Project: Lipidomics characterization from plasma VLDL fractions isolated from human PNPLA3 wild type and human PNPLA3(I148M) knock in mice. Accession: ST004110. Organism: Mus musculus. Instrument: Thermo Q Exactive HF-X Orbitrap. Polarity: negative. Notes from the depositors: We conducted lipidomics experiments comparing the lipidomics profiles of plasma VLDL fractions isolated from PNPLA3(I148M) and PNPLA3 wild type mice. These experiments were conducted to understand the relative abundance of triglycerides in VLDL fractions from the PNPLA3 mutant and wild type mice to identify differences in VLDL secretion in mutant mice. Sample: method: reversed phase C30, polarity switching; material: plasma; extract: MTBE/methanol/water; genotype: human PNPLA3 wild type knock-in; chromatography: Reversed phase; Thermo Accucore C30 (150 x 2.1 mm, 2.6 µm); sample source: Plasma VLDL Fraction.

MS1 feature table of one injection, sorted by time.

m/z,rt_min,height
317.965,24.81,1.1e5
570.890,24.81,9.7e4
399.960,24.81,9.4e4
390.870,24.81,7.9e4
486.423,24.82,1.2e5
579.572,24.82,9.1e4
426.985,24.82,7.9e4
510.882,24.84,1.3e5
737.582,24.84,1.1e5
229.937,24.84,9.6e4
625.578,24.84,9.0e4
557.502,24.84,7.5e4
248.730,24.85,1.4e5
702.589,24.85,1.2e5
286.116,24.85,9.8e4
249.213,24.85,9.6e4
492.856,24.85,9.0e4
724.874,24.85,6.8e4
586.903,24.87,1.1e5
224.916,24.88,1.9e5
300.081,24.88,1.3e5
620.865,24.88,1.0e5
606.849,24.88,1.0e5
397.369,24.90,1.3e5
262.989,24.90,1.0e5
384.084,24.91,1.2e5
314.109,24.91,1.1e5
551.541,24.91,1.0e5
313.046,24.91,9.8e4
710.650,24.91,9.8e4
315.142,24.91,9.3e4
247.795,24.91,9.1e4
400.109,24.91,6.8e4
331.113,24.93,1.0e5
485.162,24.93,8.0e4
247.094,24.94,1.3e5
482.466,24.94,1.0e5
428.101,24.94,9.6e4
466.945,24.95,1.1e5
556.871,24.95,7.1e4
498.785,24.97,2.0e5
257.125,24.97,1.0e5
250.964,24.97,9.6e4
352.854,24.97,7.6e4
269.140,24.98,1.0e5
863.843,24.98,9.0e4
719.586,24.98,8.7e4
290.111,24.98,7.3e4
743.595,25.00,1.5e5
213.099,25.00,1.1e5
456.898,25.00,1.0e5
219.098,25.00,9.4e4
255.110,25.00,7.5e4
385.939,25.01,1.0e5
544.967,25.01,9.4e4
244.107,25.03,1.0e5
243.103,25.03,9.9e4
248.945,25.04,2.1e5
484.955,25.04,1.3e5
315.082,25.04,1.1e5
779.749,25.04,1.0e5
620.864,25.04,9.0e4
344.091,25.04,8.6e4
458.894,25.04,7.4e4
838.949,25.06,1.7e5
333.938,25.06,7.1e4
384.948,25.07,1.5e5
625.577,25.07,1.0e5
468.451,25.07,8.8e4
212.911,25.07,7.0e4
248.938,25.09,2.0e5
542.486,25.09,1.1e5
594.963,25.09,9.4e4
807.781,25.09,8.7e4
399.150,25.09,7.9e4
249.005,25.10,3.2e5
500.906,25.10,1.2e5
542.855,25.10,8.1e4
588.835,25.10,7.5e4
593.589,25.10,6.9e4
241.095,25.11,1.2e5
246.121,25.11,9.4e4
221.154,25.11,6.7e4
814.602,25.13,1.7e5
262.989,25.13,9.9e4
492.856,25.13,8.6e4
719.588,25.13,7.2e4
264.934,25.14,9.5e4
442.895,25.16,1.4e5
250.160,25.16,1.0e5
514.454,25.16,8.2e4
572.887,25.16,7.8e4
264.095,25.17,1.0e5
225.897,25.17,1.0e5
358.086,25.17,1.0e5
300.132,25.17,6.8e4
212.988,25.17,6.6e4
724.690,25.19,1.2e5
594.964,25.19,1.0e5
426.951,25.19,9.8e4
565.556,25.19,9.7e4
522.910,25.19,7.7e4
248.949,25.20,2.6e5
230.097,25.20,1.1e5
514.922,25.20,1.1e5
653.609,25.20,6.7e4
484.955,25.22,1.1e5
467.948,25.22,1.0e5
713.620,25.22,9.6e4
267.010,25.22,8.9e4
584.906,25.22,7.0e4
248.997,25.23,3.1e5
383.119,25.23,9.1e4
539.505,25.23,9.0e4
544.967,25.23,8.8e4
556.872,25.23,8.1e4
551.541,25.25,9.6e4
241.094,25.25,9.0e4
248.943,25.26,2.7e5
428.101,25.26,1.3e5
570.890,25.26,1.2e5
213.099,25.26,1.1e5
756.945,25.26,9.7e4
247.094,25.26,9.6e4
620.865,25.26,8.6e4
304.127,25.28,1.2e5
314.109,25.28,1.2e5
840.945,25.28,1.0e5
257.126,25.28,1.0e5
586.903,25.29,7.9e4
303.132,25.29,7.8e4
375.098,25.29,7.6e4
510.882,25.29,7.4e4
400.108,25.29,6.9e4
253.089,25.30,1.6e5
381.151,25.30,1.2e5
248.829,25.30,8.2e4
390.871,25.32,1.8e5
219.109,25.32,1.1e5
313.114,25.32,9.3e4
355.137,25.32,7.6e4
317.158,25.32,7.5e4
622.862,25.32,7.4e4
397.146,25.33,2.2e5
258.121,25.33,1.8e5
301.163,25.33,1.3e5
287.148,25.33,1.1e5
227.115,25.33,1.0e5
249.120,25.33,9.9e4
229.131,25.33,9.4e4
300.131,25.33,9.2e4
345.103,25.33,8.9e4
382.135,25.33,8.6e4
415.157,25.35,2.9e5
371.901,25.35,2.8e5
656.886,25.35,2.4e5
299.148,25.35,2.3e5
411.162,25.35,2.2e5
498.784,25.35,2.1e5
333.153,25.35,1.8e5
315.143,25.35,1.5e5
311.098,25.35,1.4e5
317.966,25.35,1.4e5
229.916,25.35,1.3e5
792.860,25.35,1.2e5
385.147,25.35,1.2e5
507.876,25.35,1.1e5
285.967,25.35,1.1e5
383.168,25.35,1.1e5
402.885,25.35,9.7e4
286.116,25.35,9.5e4
425.141,25.35,9.5e4
334.898,25.35,9.5e4
315.082,25.35,8.5e4
242.126,25.35,7.2e4
299.919,25.36,3.2e5
303.914,25.36,2.9e5
439.889,25.36,2.8e5
332.922,25.36,2.3e5
367.907,25.36,2.2e5
446.906,25.36,2.0e5
344.119,25.36,1.9e5
400.910,25.36,1.9e5
272.137,25.36,1.9e5
347.169,25.36,1.8e5
441.172,25.36,1.8e5
457.217,25.36,1.8e5
724.873,25.36,1.6e5
224.913,25.36,1.6e5
385.184,25.36,1.6e5
295.016,25.36,1.5e5
363.004,25.36,1.5e5
373.184,25.36,1.5e5
514.893,25.36,1.4e5
318.142,25.36,1.4e5
325.163,25.36,1.4e5
345.153,25.36,1.3e5
339.179,25.36,1.3e5
473.212,25.36,1.1e5
582.881,25.36,1.1e5
